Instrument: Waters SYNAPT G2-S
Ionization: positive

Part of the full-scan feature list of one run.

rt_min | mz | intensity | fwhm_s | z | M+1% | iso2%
11.71 | 132.013 | 4.7e2 | 4 | - | - | -
11.71 | 343.016 | 3.9e2 | 2 | - | - | -
11.71 | 132.016 | 6.5e2 | 7 | - | - | -
11.71 | 325.184 | 4.7e2 | 3 | - | - | -
11.71 | 686.180 | 4.1e2 | 1 | - | - | -
11.71 | 442.158 | 3.9e2 | 13 | - | - | -
11.71 | 386.308 | 6.5e2 | 2 | - | - | -
11.71 | 833.202 | 5.0e2 | 18 | - | - | -
11.71 | 338.989 | 4.0e2 | 5 | - | - | -
11.72 | 118.000 | 5.7e2 | 9 | - | - | -
11.73 | 219.007 | 7.9e2 | 5 | - | - | -
11.73 | 347.169 | 7.0e2 | 9 | - | - | -
11.73 | 279.128 | 6.7e2 | 14 | - | - | -
11.75 | 150.024 | 4.7e2 | 14 | - | - | -
11.76 | 257.191 | 6.1e2 | 5 | - | - | -
11.76 | 418.049 | 4.8e2 | 5 | - | - | -
11.76 | 411.098 | 4.5e2 | 1 | - | - | -
11.76 | 319.318 | 4.6e2 | 4 | - | - | -
11.77 | 760.185 | 6.5e2 | 7 | - | - | -
11.77 | 363.191 | 3.8e2 | 10 | - | - | -
11.80 | 156.958 | 4.5e2 | 10 | - | - | -
11.85 | 255.027 | 5.6e2 | 8 | - | - | -
11.85 | 263.050 | 5.0e2 | 14 | - | - | -
11.85 | 685.178 | 4.8e2 | 5 | - | - | -
11.85 | 280.111 | 5.4e2 | 8 | - | - | -
11.85 | 239.013 | 4.7e2 | 8 | - | - | -
11.85 | 832.205 | 4.7e2 | 6 | - | - | -
11.86 | 192.071 | 4.9e2 | 11 | - | - | -
11.86 | 322.168 | 3.8e2 | 3 | - | - | -
11.87 | 338.165 | 3.9e2 | 9 | - | - | -
11.87 | 427.060 | 6.5e2 | 10 | - | - | -
11.87 | 376.949 | 4.5e2 | 1 | 3 | 70 | -
11.87 | 834.202 | 3.7e2 | 13 | - | - | -
11.88 | 101.004 | 6.7e2 | 5 | - | - | -
11.88 | 237.053 | 6.4e2 | 3 | - | - | -
11.88 | 611.158 | 4.8e2 | 2 | - | - | -
11.88 | 276.938 | 3.8e2 | 5 | - | - | -
11.88 | 145.028 | 3.8e2 | 12 | - | - | -
11.88 | 137.008 | 3.7e2 | 2 | - | - | -
11.88 | 140.000 | 4.3e2 | 4 | - | - | -
11.89 | 418.053 | 6.2e2 | 4 | - | - | -
11.89 | 343.273 | 4.9e2 | 4 | - | - | -
11.89 | 276.278 | 5.6e2 | 3 | - | - | -
11.89 | 428.834 | 4.4e2 | 4 | - | - | -
11.90 | 233.079 | 5.3e2 | 3 | - | - | -
11.92 | 230.099 | 7.5e2 | 4 | - | - | -
11.92 | 117.035 | 3.7e2 | 4 | - | - | -
11.92 | 136.010 | 6.7e2 | 7 | - | - | -
11.92 | 760.181 | 6.3e2 | 1 | - | - | -
11.92 | 337.991 | 4.8e2 | 6 | - | - | -
11.93 | 321.235 | 7.2e2 | 6 | - | - | -
11.93 | 255.029 | 4.2e2 | 3 | - | - | -
11.93 | 343.017 | 3.8e2 | 2 | - | - | -
11.93 | 361.353 | 6.2e2 | 5 | - | - | -
11.93 | 132.017 | 4.1e2 | 4 | - | - | -
11.93 | 238.022 | 3.8e2 | 2 | - | - | -
11.93 | 251.017 | 6.6e2 | 10 | - | - | -
11.94 | 212.136 | 4.1e2 | 3 | - | - | -
11.95 | 407.315 | 5.7e2 | 2 | - | - | -
11.95 | 350.102 | 5.3e2 | 3 | - | - | -
11.96 | 337.090 | 6.7e2 | 3 | - | - | -
11.97 | 295.122 | 8.3e2 | 7 | - | - | -
11.97 | 832.195 | 4.2e2 | 5 | - | - | -
11.97 | 364.789 | 4.0e2 | 5 | - | - | -
11.97 | 321.750 | 7.0e2 | 4 | - | - | -
11.97 | 362.357 | 3.8e2 | 7 | - | - | -
11.97 | 276.938 | 3.8e2 | 1 | - | - | -
11.98 | 161.049 | 5.1e2 | 14 | - | - | -
11.98 | 280.113 | 5.0e2 | 3 | - | - | -
11.98 | 278.712 | 4.5e2 | 8 | - | - | -
11.98 | 132.015 | 6.8e2 | 4 | - | - | -
11.98 | 178.055 | 6.3e2 | 9 | 1 | 17 | -
11.98 | 227.160 | 4.5e2 | 1 | - | - | -
11.98 | 179.050 | 4.4e2 | 7 | - | - | -
11.98 | 318.982 | 4.1e2 | 12 | - | - | -
11.99 | 760.185 | 5.4e2 | 3 | - | - | -
11.99 | 832.201 | 6.4e2 | 3 | 1 | 58 | -
11.99 | 334.323 | 4.3e2 | 3 | - | - | -
11.99 | 685.165 | 5.1e2 | 2 | - | - | -
11.99 | 418.050 | 4.9e2 | 5 | - | - | -
12.02 | 759.189 | 7.1e2 | 6 | - | - | -
12.05 | 337.994 | 4.4e2 | 6 | - | - | -
12.05 | 212.136 | 3.7e2 | 5 | - | - | -
12.06 | 216.212 | 4.1e2 | 4 | - | - | -
12.07 | 536.142 | 4.0e2 | 2 | - | - | -
12.09 | 685.167 | 5.0e2 | 4 | - | - | -
12.09 | 300.732 | 3.9e2 | 2 | - | - | -
12.09 | 134.025 | 4.5e2 | 5 | - | - | -
12.09 | 278.711 | 4.5e2 | 3 | - | - | -
12.09 | 299.714 | 3.9e2 | 10 | - | - | -
12.10 | 470.329 | 6.6e2 | 9 | 1 | 43 | -
12.10 | 442.159 | 5.1e2 | 10 | - | - | -
12.11 | 418.052 | 6.0e2 | 3 | - | - | -
12.11 | 547.141 | 3.7e2 | 6 | - | - | -
12.12 | 194.971 | 7.5e2 | 3 | - | - | -
12.14 | 239.014 | 3.8e2 | 12 | - | - | -
12.14 | 364.182 | 3.7e2 | 2 | - | - | -
12.14 | 321.235 | 5.5e2 | 4 | - | - | -
12.14 | 427.065 | 3.9e2 | 3 | - | - | -
12.14 | 278.710 | 5.4e2 | 2 | - | - | -
12.14 | 150.024 | 5.1e2 | 7 | - | - | -
12.14 | 453.303 | 4.1e2 | 2 | - | - | -
12.15 | 338.993 | 3.7e2 | 1 | - | - | -
12.19 | 364.774 | 4.5e2 | 2 | - | - | -
12.19 | 685.172 | 6.7e2 | 26 | - | - | -
12.19 | 257.191 | 4.8e2 | 5 | - | - | -
12.20 | 384.252 | 6.7e2 | 2 | - | - | -
12.20 | 269.106 | 6.1e2 | 5 | - | - | -
12.20 | 176.068 | 5.6e2 | 2 | - | - | -
12.20 | 322.168 | 3.9e2 | 3 | - | - | -
12.20 | 118.001 | 4.9e2 | 2 | - | - | -
12.20 | 145.028 | 4.4e2 | 2 | - | - | -
12.20 | 251.017 | 3.7e2 | 7 | - | - | -
12.21 | 832.204 | 4.3e2 | 5 | - | - | -
12.22 | 279.125 | 5.1e2 | 3 | - | - | -
12.22 | 281.141 | 8.0e2 | 6 | - | - | -
12.22 | 161.048 | 7.1e2 | 10 | - | - | -
12.22 | 163.039 | 5.6e2 | 14 | - | - | -
12.22 | 760.186 | 5.2e2 | 2 | - | - | -
12.23 | 419.047 | 4.0e2 | 3 | - | - | -
12.23 | 300.233 | 4.7e2 | 5 | - | - | -
12.28 | 343.271 | 4.7e2 | 11 | - | - | -
12.31 | 300.229 | 6.1e2 | 11 | - | - | -
12.31 | 137.007 | 4.5e2 | 2 | - | - | -
12.31 | 278.709 | 3.7e2 | 3 | - | - | -
12.32 | 179.050 | 3.8e2 | 6 | - | - | -
12.32 | 297.139 | 8.3e2 | 7 | - | - | -
12.32 | 178.054 | 5.5e2 | 4 | - | - | -
12.32 | 132.016 | 5.5e2 | 9 | - | - | -
12.33 | 321.750 | 5.7e2 | 5 | 2 | 47 | -
12.33 | 442.158 | 4.5e2 | 8 | - | - | -
12.33 | 263.050 | 4.4e2 | 13 | - | - | -
12.33 | 347.171 | 3.7e2 | 5 | - | - | -
12.33 | 381.202 | 3.7e2 | 3 | - | - | -
12.35 | 151.021 | 4.1e2 | 3 | - | - | -
12.35 | 407.318 | 3.7e2 | 3 | - | - | -
12.36 | 269.107 | 6.8e2 | 11 | - | - | -
12.36 | 758.193 | 5.8e2 | 10 | - | - | -
12.36 | 364.790 | 5.0e2 | 8 | - | - | -
12.37 | 759.184 | 5.3e2 | 18 | - | - | -
12.37 | 832.202 | 4.6e2 | 2 | - | - | -
12.37 | 536.141 | 4.1e2 | 4 | - | - | -
12.37 | 511.127 | 3.8e2 | 4 | - | - | -
12.37 | 361.080 | 6.8e2 | 2 | - | - | -
12.37 | 364.274 | 5.0e2 | 6 | - | - | -
12.38 | 514.513 | 4.1e2 | 9 | - | - | -
12.38 | 238.106 | 4.0e2 | 2 | - | - | -
12.38 | 435.059 | 6.1e2 | 1 | - | - | -
12.38 | 263.050 | 4.4e2 | 1 | - | - | -
12.38 | 470.323 | 4.4e2 | 1 | - | - | -
12.38 | 237.051 | 4.3e2 | 2 | - | - | -
12.38 | 121.030 | 3.9e2 | 1 | - | - | -
12.38 | 407.311 | 3.8e2 | 15 | - | - | -
12.38 | 362.357 | 3.7e2 | 1 | - | - | -
12.39 | 364.777 | 5.3e2 | 2 | - | - | -
12.39 | 239.015 | 4.6e2 | 5 | - | - | -
12.39 | 470.329 | 5.7e2 | 4 | - | - | -
12.40 | 458.453 | 4.8e2 | 5 | - | - | -
12.40 | 758.193 | 4.5e2 | 3 | - | - | -
12.40 | 178.057 | 5.8e2 | 1 | - | - | -
12.40 | 79.054 | 5.4e2 | 14 | - | - | -
12.40 | 442.154 | 3.7e2 | 4 | - | - | -
12.41 | 136.011 | 8.2e2 | 2 | - | - | -
12.41 | 233.076 | 5.3e2 | 3 | - | - | -
12.41 | 407.317 | 4.2e2 | 5 | - | - | -
12.43 | 350.104 | 4.7e2 | 9 | - | - | -
12.43 | 833.208 | 4.3e2 | 2 | - | - | -
12.44 | 760.183 | 4.0e2 | 9 | - | - | -
12.46 | 137.005 | 6.7e2 | 6 | - | - | -
12.46 | 132.016 | 5.5e2 | 5 | - | - | -
12.47 | 364.276 | 4.2e2 | 7 | - | - | -
12.53 | 367.229 | 4.2e2 | 6 | - | - | -
12.53 | 610.157 | 5.9e2 | 20 | - | - | -
12.53 | 338.988 | 3.8e2 | 6 | - | - | -
12.54 | 263.049 | 4.3e2 | 3 | - | - | -
12.54 | 343.270 | 4.9e2 | 1 | - | - | -
12.54 | 364.791 | 4.2e2 | 8 | - | - | -
12.54 | 113.106 | 4.5e2 | 1 | - | - | -
12.54 | 514.510 | 3.8e2 | 10 | - | - | -
12.55 | 230.099 | 8.1e2 | 22 | - | - | -
12.55 | 410.260 | 4.7e2 | 4 | - | - | -
12.56 | 338.162 | 4.4e2 | 7 | - | - | -
12.56 | 305.293 | 3.7e2 | 2 | - | - | -
12.57 | 384.249 | 7.5e2 | 27 | - | - | -
12.57 | 237.054 | 4.6e2 | 7 | - | - | -
12.57 | 194.972 | 6.4e2 | 10 | - | - | -
12.57 | 278.710 | 4.6e2 | 5 | - | - | -
12.59 | 347.168 | 5.1e2 | 11 | - | - | -
12.59 | 386.309 | 4.3e2 | 3 | - | - | -
12.59 | 236.052 | 3.9e2 | 3 | - | - | -
12.61 | 364.177 | 5.3e2 | 2 | - | - | -
12.61 | 334.756 | 4.1e2 | 4 | - | - | -
12.61 | 163.038 | 6.1e2 | 9 | - | - | -
12.61 | 251.028 | 8.3e2 | 3 | - | - | -
12.61 | 686.168 | 5.5e2 | 23 | - | - | -
12.62 | 418.053 | 5.4e2 | 2 | - | - | -
12.62 | 343.273 | 4.2e2 | 3 | - | - | -
12.62 | 361.351 | 4.2e2 | 7 | - | - | -
12.62 | 300.732 | 4.1e2 | 3 | - | - | -
12.63 | 759.189 | 4.9e2 | 8 | - | - | -
12.63 | 513.365 | 4.3e2 | 3 | - | - | -
12.63 | 407.312 | 3.9e2 | 3 | - | - | -
12.65 | 536.141 | 4.2e2 | 8 | - | - | -
12.66 | 147.044 | 8.0e2 | 7 | - | - | -
12.66 | 118.000 | 6.1e2 | 1 | - | - | -
12.66 | 385.793 | 5.0e2 | 6 | - | - | -
12.67 | 178.057 | 7.0e2 | 4 | - | - | -
12.67 | 251.018 | 4.9e2 | 5 | - | - | -
12.67 | 514.509 | 4.5e2 | 4 | 1 | 46 | -
12.67 | 293.039 | 4.1e2 | 4 | - | - | -
12.67 | 486.482 | 3.7e2 | 5 | - | - | -
12.67 | 161.061 | 4.0e2 | 4 | - | - | -
12.73 | 291.716 | 4.2e2 | 9 | - | - | -
12.73 | 321.233 | 5.0e2 | 10 | - | - | -
12.73 | 132.017 | 4.6e2 | 2 | - | - | -
12.74 | 611.157 | 4.8e2 | 1 | - | - | -
12.74 | 238.019 | 5.4e2 | 6 | - | - | -
12.75 | 385.793 | 4.1e2 | 3 | - | - | -
12.75 | 410.262 | 6.9e2 | 3 | - | - | -
12.75 | 832.200 | 5.9e2 | 10 | - | - | -
12.78 | 132.015 | 7.4e2 | 8 | - | - | -
12.78 | 276.936 | 4.4e2 | 3 | - | - | -
12.78 | 322.168 | 3.9e2 | 8 | - | - | -
12.78 | 397.046 | 3.7e2 | 3 | - | - | -
12.78 | 758.190 | 4.8e2 | 4 | - | - | -
12.79 | 367.222 | 6.6e2 | 11 | - | - | -
12.79 | 132.012 | 4.2e2 | 3 | - | - | -
12.79 | 263.050 | 4.1e2 | 8 | - | - | -
12.79 | 145.028 | 3.8e2 | 5 | - | - | -
12.79 | 134.024 | 4.4e2 | 2 | - | - | -
12.82 | 121.031 | 4.7e2 | 2 | - | - | -
12.82 | 760.187 | 4.2e2 | 9 | - | - | -
12.83 | 758.183 | 6.6e2 | 10 | - | - | -
12.83 | 318.981 | 6.5e2 | 2 | 3 | 41 | -
12.83 | 117.999 | 6.3e2 | 6 | - | - | -
12.83 | 364.175 | 4.5e2 | 8 | - | - | -
12.83 | 611.154 | 3.9e2 | 4 | - | - | -
12.83 | 435.061 | 3.9e2 | 6 | - | - | -
12.83 | 178.054 | 7.0e2 | 10 | - | - | -
12.83 | 318.983 | 6.0e2 | 9 | 3 | 45 | -
12.83 | 611.163 | 3.9e2 | 3 | - | - | -
12.84 | 280.111 | 5.6e2 | 3 | - | - | -
12.84 | 156.958 | 5.6e2 | 4 | - | - | -
12.84 | 686.172 | 5.2e2 | 3 | - | - | -
12.84 | 179.051 | 4.1e2 | 3 | - | - | -
12.87 | 192.070 | 5.0e2 | 4 | - | - | -
12.87 | 338.989 | 3.7e2 | 17 | - | - | -
12.88 | 279.131 | 4.2e2 | 1 | - | - | -
12.89 | 364.773 | 3.7e2 | 3 | - | - | -
12.89 | 337.992 | 4.7e2 | 6 | - | - | -
12.89 | 759.185 | 4.4e2 | 7 | - | - | -
12.89 | 342.754 | 4.3e2 | 5 | - | - | -
12.89 | 194.971 | 4.0e2 | 4 | - | - | -
12.89 | 173.058 | 7.0e2 | 10 | - | - | -
12.90 | 236.055 | 7.5e2 | 5 | - | - | -
12.90 | 407.313 | 4.0e2 | 5 | - | - | -
12.90 | 338.161 | 3.8e2 | 2 | - | - | -
12.91 | 367.223 | 8.2e2 | 10 | - | - | -
12.92 | 251.030 | 7.4e2 | 3 | - | - | -
12.92 | 321.750 | 4.8e2 | 9 | - | - | -
12.92 | 350.102 | 4.1e2 | 14 | - | - | -
12.92 | 442.154 | 4.0e2 | 4 | - | - | -
12.92 | 295.122 | 6.4e2 | 6 | - | - | -
12.92 | 428.833 | 4.9e2 | 8 | - | - | -
12.92 | 117.999 | 4.4e2 | 3 | - | - | -
12.98 | 161.048 | 7.3e2 | 5 | - | - | -
12.99 | 236.058 | 5.6e2 | 2 | - | - | -
12.99 | 758.186 | 6.6e2 | 10 | - | - | -
12.99 | 361.353 | 4.1e2 | 9 | - | - | -
13.00 | 136.010 | 7.7e2 | 11 | - | - | -
13.00 | 685.171 | 4.4e2 | 13 | - | - | -
13.00 | 127.019 | 4.0e2 | 8 | - | - | -
13.01 | 238.018 | 6.7e2 | 8 | - | - | -
13.01 | 442.161 | 4.6e2 | 4 | - | - | -
13.04 | 163.038 | 6.1e2 | 14 | - | - | -
13.04 | 758.197 | 5.1e2 | 3 | - | - | -
13.04 | 407.314 | 3.8e2 | 4 | - | - | -
13.05 | 685.172 | 5.9e2 | 14 | - | - | -
13.05 | 300.231 | 5.2e2 | 1 | - | - | -
13.05 | 79.054 | 6.7e2 | 8 | - | - | -
13.05 | 239.014 | 4.6e2 | 21 | - | - | -
13.05 | 233.079 | 4.2e2 | 2 | - | - | -
13.05 | 264.100 | 3.8e2 | 2 | - | - | -
13.05 | 611.159 | 3.7e2 | 3 | - | - | -
13.05 | 337.079 | 7.2e2 | 1 | - | - | -
13.05 | 150.024 | 5.6e2 | 14 | - | - | -
13.05 | 470.328 | 5.5e2 | 5 | - | - | -
13.05 | 337.992 | 5.0e2 | 5 | - | - | -
13.06 | 118.001 | 5.5e2 | 4 | - | - | -
13.06 | 686.171 | 4.7e2 | 5 | - | - | -
13.06 | 364.177 | 5.9e2 | 2 | - | - | -
13.07 | 385.795 | 4.8e2 | 3 | 2 | 38 | -
13.07 | 364.275 | 6.9e2 | 3 | - | - | -
13.08 | 178.056 | 7.1e2 | 3 | - | - | -
13.09 | 832.201 | 3.8e2 | 2 | - | - | -
13.09 | 364.791 | 3.8e2 | 4 | - | - | -
13.09 | 233.077 | 4.8e2 | 4 | - | - | -
13.10 | 131.050 | 3.9e2 | 14 | - | - | -
13.10 | 759.188 | 5.7e2 | 3 | - | - | -
13.10 | 263.049 | 4.4e2 | 10 | - | - | -
13.11 | 321.751 | 6.2e2 | 1 | - | - | -
13.11 | 338.161 | 3.9e2 | 8 | - | - | -
13.11 | 118.001 | 4.2e2 | 7 | - | - | -
13.12 | 758.188 | 7.5e2 | 7 | - | - | -
13.12 | 280.111 | 5.2e2 | 2 | - | - | -
13.12 | 176.070 | 5.1e2 | 14 | - | - | -
13.12 | 77.006 | 3.9e2 | 1 | - | - | -
13.12 | 107.015 | 5.3e2 | 12 | - | - | -
13.12 | 317.078 | 4.2e2 | 3 | - | - | -
13.12 | 251.020 | 4.2e2 | 6 | - | - | -
13.21 | 321.750 | 5.4e2 | 5 | - | - | -
13.21 | 419.053 | 3.8e2 | 4 | - | - | -
13.21 | 300.231 | 6.4e2 | 3 | - | - | -
13.21 | 276.938 | 4.4e2 | 4 | - | - | -
13.22 | 79.984 | 4.1e2 | 7 | - | - | -
13.22 | 833.197 | 4.1e2 | 5 | - | - | -
13.22 | 255.130 | 6.9e2 | 7 | - | - | -
13.23 | 347.169 | 5.5e2 | 2 | - | - | -
13.23 | 361.354 | 4.7e2 | 1 | - | - | -
13.23 | 117.035 | 4.7e2 | 1 | - | - | -
13.23 | 536.143 | 4.0e2 | 1 | - | - | -
13.23 | 278.710 | 4.8e2 | 9 | - | - | -
13.23 | 407.315 | 4.8e2 | 2 | - | - | -
13.23 | 192.071 | 3.8e2 | 9 | - | - | -
13.24 | 132.017 | 6.3e2 | 2 | - | - | -
13.24 | 321.234 | 4.3e2 | 2 | - | - | -
13.24 | 280.112 | 4.2e2 | 6 | - | - | -
13.24 | 337.996 | 3.9e2 | 1 | - | - | -
13.24 | 238.104 | 4.6e2 | 13 | - | - | -
13.25 | 178.056 | 6.2e2 | 12 | - | - | -
13.26 | 364.791 | 3.9e2 | 4 | - | - | -
13.27 | 255.029 | 4.3e2 | 5 | - | - | -
13.27 | 418.053 | 5.5e2 | 5 | - | - | -
13.27 | 179.051 | 3.9e2 | 3 | - | - | -
13.27 | 458.455 | 4.4e2 | 2 | - | - | -
13.28 | 342.757 | 4.5e2 | 3 | - | - | -
13.28 | 759.188 | 5.1e2 | 9 | - | - | -
13.29 | 132.013 | 6.0e2 | 2 | - | - | -
13.29 | 295.122 | 6.8e2 | 13 | - | - | -
13.29 | 470.330 | 6.4e2 | 5 | 1 | 27 | -
13.30 | 263.051 | 5.1e2 | 3 | - | - | -
13.30 | 161.059 | 4.5e2 | 9 | - | - | -
13.33 | 281.141 | 7.2e2 | 3 | - | - | -
13.33 | 178.057 | 4.6e2 | 5 | - | - | -
13.33 | 832.203 | 3.9e2 | 6 | - | - | -
13.34 | 239.014 | 4.7e2 | 9 | - | - | -
13.34 | 350.102 | 4.5e2 | 9 | - | - | -
13.34 | 361.353 | 4.1e2 | 10 | - | - | -
13.35 | 173.059 | 6.6e2 | 10 | - | - | -
13.35 | 179.050 | 3.7e2 | 4 | - | - | -
13.38 | 62.990 | 5.6e2 | 13 | - | - | -
13.38 | 364.178 | 5.4e2 | 4 | - | - | -
13.40 | 132.016 | 6.3e2 | 4 | - | - | -
13.40 | 367.223 | 7.1e2 | 3 | - | - | -
13.40 | 194.972 | 6.4e2 | 8 | - | - | -
13.40 | 337.992 | 5.9e2 | 4 | - | - | -
13.40 | 342.757 | 4.7e2 | 6 | 2 | 33 | -
13.41 | 610.149 | 4.0e2 | 4 | - | - | -
13.42 | 279.130 | 4.0e2 | 2 | - | - | -
13.43 | 101.004 | 5.6e2 | 15 | - | - | -
13.43 | 338.990 | 3.7e2 | 6 | - | - | -
13.44 | 137.005 | 7.2e2 | 10 | - | - | -
13.44 | 118.001 | 4.9e2 | 7 | - | - | -
13.44 | 338.162 | 4.2e2 | 7 | - | - | -
13.44 | 610.158 | 6.3e2 | 16 | - | - | -
13.44 | 251.032 | 5.2e2 | 3 | - | - | -
13.44 | 376.950 | 4.3e2 | 2 | - | - | -
13.45 | 343.271 | 5.5e2 | 3 | - | - | -
13.45 | 324.186 | 4.9e2 | 3 | 1 | 33 | -
13.45 | 263.049 | 4.3e2 | 5 | - | - | -
13.49 | 342.755 | 4.2e2 | 3 | - | - | -
13.50 | 513.368 | 3.7e2 | 5 | - | - | -
13.50 | 364.275 | 4.4e2 | 3 | - | - | -
13.51 | 611.158 | 5.0e2 | 1 | - | - | -
13.51 | 117.999 | 4.5e2 | 3 | - | - | -
13.51 | 337.088 | 6.9e2 | 1 | - | - | -
13.51 | 350.103 | 3.9e2 | 4 | - | - | -
13.51 | 385.792 | 3.7e2 | 5 | - | - | -
13.54 | 410.263 | 5.3e2 | 7 | - | - | -
13.55 | 150.028 | 3.9e2 | 4 | - | - | -
13.55 | 118.002 | 3.9e2 | 2 | - | - | -
13.55 | 418.052 | 4.8e2 | 1 | - | - | -
13.55 | 758.191 | 4.6e2 | 4 | - | - | -
13.55 | 407.314 | 4.4e2 | 3 | - | - | -
13.56 | 132.014 | 5.3e2 | 4 | - | - | -
13.56 | 337.080 | 6.7e2 | 4 | - | - | -
13.58 | 758.186 | 6.1e2 | 14 | - | - | -
13.58 | 686.167 | 4.8e2 | 5 | - | - | -
13.58 | 342.754 | 4.0e2 | 4 | - | - | -
13.63 | 759.186 | 4.3e2 | 11 | - | - | -
13.65 | 350.103 | 4.7e2 | 8 | - | - | -
13.65 | 758.179 | 4.5e2 | 2 | - | - | -
13.65 | 263.054 | 4.3e2 | 5 | - | - | -
13.65 | 98.975 | 4.0e2 | 14 | - | - | -
13.66 | 257.189 | 5.9e2 | 3 | - | - | -
13.67 | 263.099 | 7.2e2 | 3 | - | - | -
13.67 | 442.159 | 5.0e2 | 27 | - | - | -
13.67 | 192.070 | 4.6e2 | 10 | - | - | -
13.67 | 610.156 | 7.0e2 | 14 | 1 | 56 | -
13.67 | 364.179 | 4.3e2 | 3 | - | - | -
